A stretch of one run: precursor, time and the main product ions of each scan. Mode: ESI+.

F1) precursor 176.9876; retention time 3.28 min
132.0684 (999), 137.0374 (517), 136.9508 (396), 149.0210 (301), 133.0068 (284), 88.9658 (258), 158.0683 (250), 97.0061 (233), 105.0613 (233), 125.0026 (233), 147.0968 (233), 164.9863 (224), 130.0660 (215), 145.0782 (215), 175.1020 (215), 93.0517 (207), 132.9944 (207), 167.0079 (207), 131.0648 (190), 150.9690 (190), 165.0316 (146), 92.0458 (138), 152.9807 (121), 158.0028 (103), 118.9154 (69), 120.0616 (69), 73.9813 (52)

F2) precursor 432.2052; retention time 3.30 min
250.1195 (999), 121.0766 (414), 232.1066 (256), 251.1224 (113), 186.1012 (92), 233.0925 (62), 187.0881 (58), 104.0487 (48), 84.0443 (41), 122.0789 (39), 251.1362 (29), 250.1465 (27), 250.1671 (25), 130.0512 (23), 159.0911 (21)

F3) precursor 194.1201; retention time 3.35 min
135.0429 (999), 136.0454 (361), 125.0029 (354), 106.0663 (232), 138.0788 (200), 110.0605 (180), 135.1053 (180), 107.0571 (174), 135.0662 (174), 107.0492 (168), 160.0588 (148), 184.9770 (148), 161.0538 (129), 138.1759 (110), 153.8415 (97), 144.1486 (52), 105.8615 (45), 138.9508 (45)

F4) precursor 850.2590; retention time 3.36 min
266.1115 (999), 585.1529 (711), 584.1453 (516), 338.0408 (487), 586.1388 (276), 267.1136 (227), 587.1587 (215), 312.0258 (211), 266.1452 (207), 584.1194 (207), 288.0971 (191), 321.0336 (191), 266.0947 (183), 450.0683 (183), 587.1332 (166), 330.0389 (162), 137.0697 (146), 402.0950 (146), 567.1313 (142), 764.9407 (142), 294.1436 (134), 361.0674 (130), 608.1249 (130), 387.2124 (126), 707.0013 (126), 227.0469 (122), 289.0202 (122), 348.0762 (122)

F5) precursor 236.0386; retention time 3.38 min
176.9844 (999), 193.0300 (800), 194.9950 (720), 135.9688 (397), 175.0182 (367), 198.0396 (287), 90.9461 (250), 124.9753 (242), 151.0762 (242), 125.0198 (235), 180.1104 (235), 191.1255 (235), 177.9883 (228), 179.0642 (228), 153.0034 (220), 161.1879 (220), 167.0060 (220), 125.0078 (213), 136.9855 (213), 169.0638 (213), 234.0454 (213), 104.9875 (198), 148.9911 (198), 158.9760 (191), 171.1142 (191), 175.1081 (191), 177.0684 (191), 178.0659 (191)

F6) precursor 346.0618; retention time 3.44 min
152.0574 (999), 153.0432 (216), 153.0598 (101), 152.0781 (86), 154.0637 (68), 110.0444 (48), 231.9587 (48), 97.0724 (47), 201.1322 (47), 296.9675 (47), 204.0913 (45), 135.0341 (41), 190.9858 (41), 247.0527 (41), 273.9327 (41), 154.0523 (39), 121.1021 (38), 139.0483 (38), 188.0061 (38), 338.1208 (38), 235.0230 (37), 246.0624 (37), 304.0021 (37), 180.8920 (35), 275.1299 (35), 110.0332 (34), 143.1157 (34), 140.0048 (33)

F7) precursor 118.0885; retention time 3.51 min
118.0864 (999), 114.0499 (133), 98.9821 (104), 75.3928 (25)

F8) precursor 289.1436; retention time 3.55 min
289.1411 (999), 175.0859 (642), 159.1035 (373), 187.9306 (373), 269.1223 (333), 174.0301 (285), 108.0908 (278), 120.0683 (270), 155.0591 (270), 190.9668 (270), 211.9221 (270), 205.0963 (262), 92.0238 (254), 174.9846 (254), 191.9708 (254), 156.0615 (238), 253.1242 (238), 125.0626 (230), 131.0596 (222), 144.0732 (222), 148.9911 (222), 211.1095 (222), 228.1369 (222), 94.0615 (214), 98.9776 (214), 156.1112 (214), 169.0638 (214), 187.9599 (214)

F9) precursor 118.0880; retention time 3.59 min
118.0867 (999), 115.0034 (112), 83.2588 (29), 74.8687 (19)

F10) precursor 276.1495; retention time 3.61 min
176.9840 (999), 194.9982 (342), 202.9993 (197), 149.0222 (176), 132.9961 (170), 158.9713 (151), 148.9879 (150), 196.0003 (133), 236.0366 (125), 230.1414 (110), 129.0723 (90), 219.0308 (90), 178.9986 (86), 201.0499 (85), 177.9841 (76), 125.9602 (73), 136.9554 (70), 158.9848 (70), 153.9541 (65), 190.9879 (62), 191.0070 (58), 136.9719 (55), 248.9500 (53), 154.0770 (52), 176.8749 (50), 210.9316 (50), 145.9757 (49), 191.0366 (49)

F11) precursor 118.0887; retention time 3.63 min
118.0868 (999), 92.0517 (101), 74.9893 (25)

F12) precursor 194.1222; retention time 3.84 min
136.0615 (999), 135.0450 (145), 88.0214 (143), 119.0362 (118), 137.0638 (113), 137.0422 (92), 107.0492 (84), 138.0666 (71), 92.0245 (55), 161.1121 (34), 116.0614 (29), 179.0785 (29), 139.0212 (28), 85.0295 (27), 137.0894 (27), 107.0571 (26), 123.0421 (26), 115.0231 (25), 125.0043 (25), 108.0653 (24), 178.1578 (24), 90.0171 (23), 91.0513 (23), 93.0354 (23), 109.0510 (23), 163.0415 (23), 178.0843 (23), 88.0412 (22)

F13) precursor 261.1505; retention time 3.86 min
159.9700 (999), 177.9868 (768), 153.9568 (751), 176.9826 (735), 194.9961 (710), 86.0985 (685), 163.9744 (528), 179.0201 (462), 136.9524 (446), 174.9886 (446), 164.9904 (413), 202.0168 (396), 177.9775 (371), 176.9957 (363), 119.0556 (330), 148.0620 (314), 160.1324 (305), 112.0528 (297), 84.9843 (272), 178.0659 (272), 126.9700 (264), 145.9887 (264), 188.9350 (264), 156.0749 (256), 158.9722 (256), 134.0735 (248), 185.9881 (248), 195.1121 (239)

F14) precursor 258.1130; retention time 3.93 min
112.0507 (999), 95.0232 (188), 131.9732 (159), 176.9828 (149), 90.9483 (137), 84.9583 (117), 193.9953 (117), 194.9972 (112), 117.0679 (98), 197.0993 (95), 113.0630 (85), 191.9602 (83), 180.0775 (78), 86.0745 (76), 154.0960 (76), 183.1224 (76), 81.0706 (73), 113.0532 (73), 116.9686 (73), 159.9639 (73), 177.9781 (71), 188.9266 (71), 256.1165 (71), 111.0536 (68), 142.0609 (68), 172.9715 (68), 177.9597 (68), 225.0652 (68)

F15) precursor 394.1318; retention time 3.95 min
156.0425 (999), 331.0939 (759), 84.0443 (721), 175.0586 (582), 175.0311 (481), 288.8770 (430), 149.0247 (405), 316.2297 (405), 335.1436 (405), 368.0530 (405), 282.8852 (379), 203.9710 (367), 179.1215 (354), 201.9385 (354), 321.1953 (354), 353.0577 (354), 90.9447 (341), 122.0322 (341), 352.9426 (341), 376.1974 (329), 117.0712 (316), 128.0487 (316), 129.0571 (316), 204.0672 (316), 226.9115 (316), 235.8897 (316), 256.9011 (316), 202.0494 (304)

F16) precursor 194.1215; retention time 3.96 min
136.0618 (999), 135.0462 (672), 107.0536 (319), 137.0455 (299), 135.0545 (291), 107.0476 (282), 119.0339 (242), 125.0069 (205), 134.0947 (151), 97.0091 (143), 133.0403 (135), 133.0668 (131), 125.0608 (123), 178.1047 (123), 88.0240 (119), 106.9684 (119), 147.0801 (111), 178.0169 (111), 93.0723 (106), 123.0421 (106), 130.0520 (106), 178.0741 (102), 88.0312 (98), 92.0209 (98), 125.9698 (94), 120.0381 (90), 172.9473 (90), 91.0542 (86)

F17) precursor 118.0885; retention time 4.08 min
118.0873 (999), 94.7442 (50), 92.2589 (44), 72.8140 (30), 109.9786 (30)

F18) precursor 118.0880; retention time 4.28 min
118.0870 (999), 113.9682 (160)

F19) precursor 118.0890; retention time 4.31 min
118.0868 (999), 91.0673 (101), 105.0377 (89), 114.0794 (28)

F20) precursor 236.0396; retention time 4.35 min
125.0036 (999), 176.9850 (696), 135.9675 (532), 194.9917 (459), 148.9909 (352), 193.0243 (328), 90.9520 (311), 147.0022 (303), 143.0131 (287), 149.0715 (262), 193.9847 (262), 217.0989 (262), 134.9737 (254), 161.0208 (254), 95.0484 (246), 126.1279 (246), 173.9877 (246), 111.0423 (237), 217.1486 (237), 108.0446 (229), 175.0210 (229), 196.0176 (229), 135.9483 (221), 191.0006 (221), 202.9818 (221), 103.9548 (213), 151.0856 (213), 163.1041 (213)

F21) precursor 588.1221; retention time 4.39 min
340.0324 (999), 250.0011 (542), 267.0031 (497), 207.9896 (426), 136.0609 (290), 248.9935 (217), 268.0141 (214), 280.0131 (193), 226.0003 (156), 393.0257 (151), 262.0077 (148), 259.0176 (139), 338.0364 (137), 277.9929 (134), 339.0407 (130), 226.0230 (127), 246.0096 (125), 292.0548 (123), 453.0419 (120), 251.0073 (118), 275.0120 (106), 305.0145 (104), 289.9985 (101), 277.0176 (99), 191.9941 (92), 250.0720 (92), 253.9944 (90), 360.0790 (90)

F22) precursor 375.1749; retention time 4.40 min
183.0962 (999), 185.1084 (713), 184.0994 (645), 185.1205 (378), 91.0490 (296), 157.0914 (291), 231.1223 (291), 246.1261 (291), 156.0794 (281), 143.0816 (276), 330.1487 (272), 156.0913 (252), 267.1617 (238), 126.0523 (199), 167.0713 (184), 229.1054 (184), 180.0816 (179), 98.0583 (175), 330.1765 (170), 121.0769 (160), 187.0963 (160), 168.0819 (155), 207.1535 (155), 193.0711 (150), 300.1044 (150), 140.0519 (146), 154.0808 (146), 167.0930 (146)

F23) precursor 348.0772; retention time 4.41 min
136.0626 (999), 348.0780 (280), 159.0803 (162), 185.0915 (162), 286.0739 (162), 307.1866 (145), 85.0323 (136), 294.1200 (136), 249.0780 (132), 185.0707 (128), 308.2581 (128), 85.0253 (123), 219.8731 (123), 175.9823 (115), 233.9798 (115), 290.0856 (115), 202.1016 (102), 137.0482 (98), 167.0455 (94), 305.9215 (94), 226.0055 (89), 265.1117 (89), 109.1006 (85), 224.9068 (81), 182.8304 (72), 299.0102 (60), 200.0958 (47), 136.1089 (42)

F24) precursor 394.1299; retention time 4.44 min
175.0390 (999), 394.1252 (611), 202.0442 (456), 331.0920 (358), 158.0602 (351), 136.0643 (321), 220.0615 (321), 230.0429 (296), 219.0760 (265), 130.0486 (240), 203.9063 (240), 309.1672 (240), 247.0744 (234), 103.0515 (228), 160.0762 (222), 162.0715 (222), 84.0443 (210), 186.1030 (204), 251.1262 (204), 388.9917 (204), 181.0299 (197), 147.0838 (191), 163.0435 (191), 262.1018 (191), 263.1190 (191), 293.0996 (191), 299.0208 (191), 147.9838 (185)

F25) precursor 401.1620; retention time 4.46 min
317.1136 (999), 148.0775 (692), 97.0266 (461), 365.1318 (455), 222.0804 (443), 84.0485 (408), 256.0850 (390), 176.0716 (384), 383.1367 (313), 366.1443 (301), 108.0475 (296), 258.0864 (284), 364.8968 (266), 317.1429 (260), 383.2073 (260), 332.1293 (248), 136.0625 (219), 368.0236 (219), 165.0158 (213), 257.0827 (207), 312.1135 (207), 347.1400 (207), 347.0801 (201), 126.0540 (195), 142.0445 (195), 203.0865 (195), 234.9221 (195), 257.1367 (195)

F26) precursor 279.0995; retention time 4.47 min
149.0221 (999), 176.9819 (698), 219.0551 (695), 194.9914 (416), 121.0285 (379), 178.9987 (331), 153.9578 (294), 136.9554 (267), 86.0611 (257), 200.0038 (255), 205.0187 (228), 162.9673 (211), 196.0619 (203), 171.0353 (179), 149.0067 (176), 153.9746 (169), 236.0326 (164), 136.9661 (159), 130.9801 (149), 236.0207 (144), 202.9993 (142), 118.9387 (137), 163.9843 (132), 268.1469 (132), 238.0476 (125), 134.9737 (122), 165.9903 (115), 221.0172 (110)

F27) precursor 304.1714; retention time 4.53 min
201.1021 (999), 260.1740 (352), 171.0961 (108), 202.1217 (100), 111.1253 (83), 104.0509 (77), 260.1998 (76), 202.1065 (64), 100.0726 (60), 149.1275 (51), 194.1147 (51), 209.0991 (47), 131.0666 (46), 136.0750 (46), 189.0508 (44), 255.9818 (44), 138.0698 (43), 167.0752 (43), 173.0983 (43), 186.0925 (43), 213.0803 (43), 112.0787 (42), 94.0556 (40), 244.0662 (40), 200.0741 (39), 256.8937 (39), 262.1787 (39), 184.0911 (38)

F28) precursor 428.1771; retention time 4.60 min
136.0637 (999), 268.1056 (614), 410.1582 (396), 392.1405 (389), 344.1212 (359), 152.0587 (315), 374.1379 (264), 203.0788 (197), 130.0573 (186), 208.0656 (175), 348.0682 (146), 266.1091 (144), 137.0568 (142), 137.0679 (129), 96.0453 (127), 147.0912 (125), 257.0802 (122), 345.1250 (122), 136.0875 (120), 175.0878 (118), 226.0268 (116), 172.0573 (101), 298.1149 (90), 174.0809 (87), 136.0232 (85), 191.9941 (85), 246.1052 (85), 121.0617 (83)

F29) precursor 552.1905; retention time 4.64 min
152.0578 (999), 190.0730 (406), 380.1079 (317), 137.0518 (284), 304.2210 (276), 546.0891 (276), 173.9917 (268), 214.8941 (268), 533.1487 (268), 228.9793 (260), 537.1150 (260), 130.0520 (244), 209.1102 (244), 230.1181 (244), 411.8723 (244), 448.1837 (244), 512.8585 (244), 175.0311 (235), 317.0523 (235), 345.8805 (235), 440.9955 (235), 534.0399 (235), 112.0512 (227), 284.1043 (227), 315.1281 (227), 326.1721 (227), 383.9179 (227), 162.0773 (219)

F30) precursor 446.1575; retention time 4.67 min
152.0576 (999), 389.1447 (488), 403.1984 (133), 260.1040 (113), 153.0629 (95), 169.0726 (69), 202.0873 (67), 213.1371 (65), 118.0847 (64), 295.1184 (61), 444.0612 (59), 362.0221 (54), 243.1057 (52), 404.1728 (52), 164.0733 (48), 214.0982 (48), 281.0811 (48), 148.9743 (47), 171.1041 (47), 213.1763 (47), 225.0629 (47), 320.1098 (47), 352.0947 (47), 178.0148 (45), 102.0563 (44), 142.0609 (44), 172.0968 (44), 243.0795 (44)

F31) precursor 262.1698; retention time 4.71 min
85.0288 (999), 176.9894 (434), 153.9575 (395), 145.0477 (310), 84.0446 (300), 179.0022 (275), 194.9925 (275), 222.0198 (261), 159.9664 (251), 144.1018 (226), 136.9534 (205), 150.9703 (205), 185.0736 (201), 241.1001 (191), 170.9821 (180), 203.0986 (159), 147.0758 (152), 154.0789 (152), 176.1123 (145), 186.0695 (134), 156.0615 (131), 243.1081 (131), 87.0329 (127), 177.9924 (127), 128.0712 (124), 140.1189 (124), 151.9505 (124), 159.0784 (124)

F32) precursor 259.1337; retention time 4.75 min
84.0438 (999), 130.0494 (806), 176.9858 (446), 196.1006 (310), 130.0858 (307), 159.9689 (303), 259.1339 (289), 130.0688 (200), 149.9670 (193), 85.0281 (136), 214.1004 (136), 217.0155 (128), 154.9619 (125), 125.9561 (121), 148.9818 (118), 225.0767 (118), 113.0581 (114), 100.0756 (111), 110.0717 (111), 112.0771 (111), 136.9640 (111), 197.1380 (111), 203.0036 (111), 187.1402 (107), 80.0456 (103), 157.0191 (103), 162.9673 (103), 174.9866 (103)

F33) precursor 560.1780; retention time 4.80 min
560.1723 (999), 156.0105 (972), 431.1218 (477), 182.0270 (288), 542.1581 (248), 269.0603 (245), 432.1275 (234), 130.0539 (216), 129.0655 (178), 210.0196 (149), 302.0837 (136), 199.0728 (132), 501.1597 (129), 222.0282 (127), 432.1487 (118), 124.0382 (116), 248.0374 (114), 543.1614 (114), 270.0637 (109), 302.1001 (109), 485.1499 (107), 413.1123 (103), 429.1030 (103), 284.1430 (100), 524.1033 (96), 295.0343 (94), 184.0329 (91), 165.0119 (89)

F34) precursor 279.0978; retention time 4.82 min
279.0938 (999), 149.0236 (532), 176.9802 (385), 219.0559 (304), 194.9949 (240), 153.9585 (237), 148.9906 (169), 203.0024 (157), 197.0101 (144), 132.9994 (129), 162.9706 (129), 179.0152 (129), 84.0484 (126), 236.0329 (121), 196.0032 (109), 220.0635 (97), 238.0479 (96), 124.0407 (91), 150.9796 (90), 167.0337 (87), 175.0841 (87), 136.9547 (82), 268.0300 (82), 182.0231 (81), 156.0166 (79), 200.0018 (79), 178.9998 (78), 180.9812 (76)

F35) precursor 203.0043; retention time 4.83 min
186.1131 (999), 140.1074 (779), 84.9583 (168), 141.1101 (124), 187.1164 (124), 86.0596 (117), 141.1289 (89), 152.0807 (84), 175.0190 (80), 144.0622 (75), 133.1162 (71), 132.9609 (69), 194.9987 (66), 99.0415 (62), 102.9754 (62), 142.0299 (62), 186.1343 (60), 118.0938 (58), 118.9387 (58), 140.0700 (58), 174.0886 (58), 151.0085 (55), 141.0573 (53), 177.9944 (53), 117.9641 (51), 146.9725 (51), 148.9724 (51), 139.0410 (49)

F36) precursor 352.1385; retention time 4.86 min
308.1426 (999), 249.0683 (411), 290.1360 (369), 231.0593 (173), 309.1495 (128), 170.0828 (107), 118.0888 (98), 275.1096 (96), 221.0754 (90), 120.0799 (78), 291.1379 (77), 191.0626 (65), 94.0646 (61), 233.0767 (60), 144.0818 (57), 166.0881 (53), 113.0142 (51), 121.0754 (50), 260.0886 (50), 250.1199 (47), 220.0668 (46), 86.0039 (44), 274.0982 (39), 120.0555 (38), 84.0444 (38), 109.0783 (38), 213.0472 (37), 290.1839 (36)

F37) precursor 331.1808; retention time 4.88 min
120.0812 (999), 166.0868 (840), 103.0544 (146), 186.1155 (87), 121.0843 (81), 167.0897 (77), 185.1067 (46), 131.0500 (32), 187.1230 (31), 107.0493 (29), 149.0598 (28), 202.1323 (22)

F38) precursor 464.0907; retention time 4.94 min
252.0733 (999), 162.0773 (287), 192.0526 (207), 253.0739 (130), 136.0613 (82), 234.0617 (74), 206.0679 (64), 188.0540 (61), 136.0800 (43), 166.0845 (24), 446.2025 (23), 148.0620 (23)

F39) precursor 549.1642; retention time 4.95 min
385.0846 (999), 238.0161 (355), 386.0833 (260), 120.0784 (205), 341.0820 (199), 340.0935 (173), 426.1280 (156), 177.0140 (153), 372.0816 (147), 238.0318 (141), 340.0788 (133), 383.0830 (118), 421.1762 (115), 479.2087 (115), 181.0295 (113), 476.1173 (110), 214.9592 (107), 254.0042 (104), 250.1059 (101), 303.0686 (101), 487.8395 (101), 262.9005 (98), 316.1888 (98), 461.1290 (98), 166.9862 (95), 220.0774 (95), 332.1489 (95), 160.9703 (92)

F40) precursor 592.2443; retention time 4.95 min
250.1185 (999), 121.0745 (325), 233.0938 (172), 232.1109 (131), 97.0302 (121), 250.1477 (113), 592.2500 (113), 250.1615 (111), 187.0845 (90), 251.1164 (90), 364.9114 (80), 427.0938 (78), 455.1590 (74), 381.0438 (72), 122.0744 (68), 255.0495 (68), 520.2274 (68), 110.0524 (66), 277.0350 (66), 179.8804 (65), 226.1182 (65), 457.7296 (65), 153.0583 (63), 215.1118 (63), 250.0962 (63), 268.1363 (63), 473.2923 (63), 573.6776 (63)

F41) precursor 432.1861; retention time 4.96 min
166.0844 (999), 120.0811 (524), 249.0836 (262), 385.0757 (256), 167.0899 (219), 136.0613 (187), 103.0546 (178), 199.0800 (178), 249.0930 (175), 121.0769 (165), 166.0735 (165), 265.9798 (144), 413.1483 (128), 136.0822 (119), 233.9704 (115), 97.0468 (109), 262.1192 (109), 386.0865 (109), 388.2131 (106), 129.0745 (103), 210.0476 (103), 91.0542 (100), 161.0752 (100), 200.1391 (100), 239.9582 (100), 266.0098 (100), 158.0586 (97), 289.1581 (97)

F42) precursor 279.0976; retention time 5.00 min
149.0241 (999), 176.9833 (607), 136.9581 (351), 219.0561 (304), 177.9915 (235), 153.9558 (228), 194.9926 (202), 220.0592 (197), 201.0428 (187), 219.0701 (178), 149.0397 (173), 178.9998 (171), 200.0026 (164), 191.0517 (157), 203.0062 (147), 176.9980 (133), 132.9963 (130), 102.9468 (126), 135.9482 (123), 120.0826 (121), 160.9675 (119), 204.0060 (112), 177.0448 (107), 154.0865 (97), 154.9752 (93), 175.9792 (90), 154.9981 (88), 188.1069 (88)

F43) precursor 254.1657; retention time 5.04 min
195.1130 (999), 254.1662 (396), 167.1193 (187), 195.1387 (116), 125.0678 (106), 98.0594 (102), 196.1183 (85), 119.0851 (76), 125.0768 (71), 194.1079 (67), 252.1577 (66), 116.0677 (64), 193.0796 (64), 109.0766 (52), 194.1302 (52), 200.9303 (52), 194.1595 (49), 212.9542 (49), 119.0606 (48), 91.0556 (46), 147.0783 (46), 215.1163 (46), 126.0850 (45), 194.0956 (45), 125.0855 (43), 159.0610 (43), 192.0917 (43), 210.0875 (43)

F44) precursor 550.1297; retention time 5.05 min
112.0504 (999), 250.1213 (449), 416.0584 (294), 210.0760 (262), 251.1431 (208), 129.0536 (198), 133.0862 (198), 189.0676 (198), 145.0764 (192), 424.0652 (192), 124.0733 (187), 358.1702 (187), 180.0734 (176), 256.1312 (176), 347.9933 (176), 544.1733 (176), 210.1097 (171), 275.1197 (171), 422.0689 (171), 542.0257 (171), 214.0915 (166), 417.9590 (166), 468.2304 (166), 471.4657 (166), 493.0944 (166), 203.0887 (160), 231.1457 (160), 232.1126 (160)

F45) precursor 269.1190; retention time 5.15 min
130.0512 (999), 181.0797 (939), 193.0830 (919), 211.0826 (893), 181.0879 (814), 240.1183 (787), 106.0666 (728), 179.0577 (675), 193.0785 (602), 207.0867 (602), 225.0890 (602), 225.1072 (602), 180.0783 (596), 207.0771 (549), 209.0814 (549), 193.0867 (522), 172.0817 (509), 195.0870 (509), 210.0913 (490), 212.1040 (483), 186.0862 (476), 152.0634 (463), 165.0718 (463), 186.0751 (417), 180.1064 (410), 236.1179 (397), 183.0944 (390), 84.0470 (384)

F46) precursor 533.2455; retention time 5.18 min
515.2261 (999), 211.0883 (372), 369.1553 (265), 224.0975 (253), 240.1118 (233), 212.1032 (231), 497.2099 (201), 516.2336 (179), 258.1210 (164), 386.1807 (148), 368.1701 (145), 241.1267 (132), 270.1259 (115), 241.0998 (114), 225.1037 (109), 240.1259 (97), 195.1086 (93), 152.0820 (91), 498.2186 (88), 242.1054 (87), 213.1023 (78), 353.0728 (66), 369.1827 (64), 243.1069 (62), 258.1606 (60), 137.0697 (58), 386.2012 (55), 213.0980 (54)

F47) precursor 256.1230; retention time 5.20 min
85.0284 (999), 95.0151 (324), 130.0547 (210), 85.0470 (195), 85.0380 (184), 208.0629 (181), 197.0526 (177), 197.0430 (166), 209.0615 (159), 254.1871 (159), 150.1219 (147), 249.1070 (147), 83.0661 (140), 116.9686 (140), 195.0842 (140), 151.0743 (133), 190.0371 (125), 106.0679 (122), 155.0019 (122), 102.0516 (114), 132.9644 (114), 128.0729 (111), 142.1011 (111), 178.0679 (111), 103.0515 (107), 151.1458 (107), 154.0637 (107), 224.0902 (107)

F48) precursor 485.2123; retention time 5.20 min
238.1213 (999), 248.0914 (952), 230.0795 (435), 239.1226 (242), 202.0863 (170), 249.0961 (161), 184.0791 (115), 212.0739 (108), 220.0933 (108), 202.1095 (106), 231.0849 (106), 175.0847 (102), 230.1078 (93), 316.1072 (85), 290.1508 (76), 462.1585 (76), 212.0625 (74), 427.1381 (74), 357.1627 (72), 84.0400 (70), 124.9753 (68), 195.1441 (68), 201.0779 (68), 409.0871 (68), 232.0123 (66), 121.0735 (64), 403.0041 (64), 417.2114 (64)

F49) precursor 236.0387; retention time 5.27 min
176.9837 (999), 146.0544 (377), 151.0852 (347), 152.9932 (323), 130.0424 (311), 174.0502 (311), 125.0021 (299), 148.9896 (257), 106.9914 (251), 94.0749 (239), 136.0774 (239), 193.9846 (239), 159.1189 (233), 153.9535 (221), 130.9842 (209), 178.9966 (209), 202.0525 (209), 153.0072 (203), 111.0810 (197), 159.0764 (197), 205.0130 (197), 149.0789 (191), 120.0717 (185), 148.0434 (185), 222.1215 (185), 95.0589 (180), 119.0606 (180), 128.0729 (180)

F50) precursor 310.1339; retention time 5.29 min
162.0562 (999), 216.0630 (670), 163.0656 (567), 163.0863 (400), 292.1182 (400), 84.0436 (393), 178.0791 (374), 179.0805 (374), 161.0732 (367), 134.0601 (316), 281.8699 (277), 110.0733 (245), 228.0583 (239), 94.0630 (226), 164.0634 (226), 264.1554 (226), 162.0715 (219), 262.0795 (219), 89.0337 (213), 113.0532 (206), 199.0642 (206), 226.8947 (206), 246.1080 (206), 251.0946 (206), 86.0574 (200), 236.0873 (200), 246.1248 (200), 98.9821 (193)

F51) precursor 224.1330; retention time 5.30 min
165.0540 (999), 224.1290 (823), 93.0701 (612), 121.0624 (297), 119.0495 (272), 121.0735 (243), 163.0414 (243), 91.0575 (200), 166.0579 (182), 103.0643 (150), 79.0540 (144), 95.0469 (134), 77.0413 (131), 135.0423 (125), 115.0576 (102), 94.0645 (96), 164.0446 (96), 129.0971 (93), 140.0139 (88), 179.0908 (85), 107.0730 (83), 166.0755 (80), 118.0655 (77), 124.0801 (77), 155.9735 (77), 81.0334 (75), 84.0457 (75), 96.0780 (75)
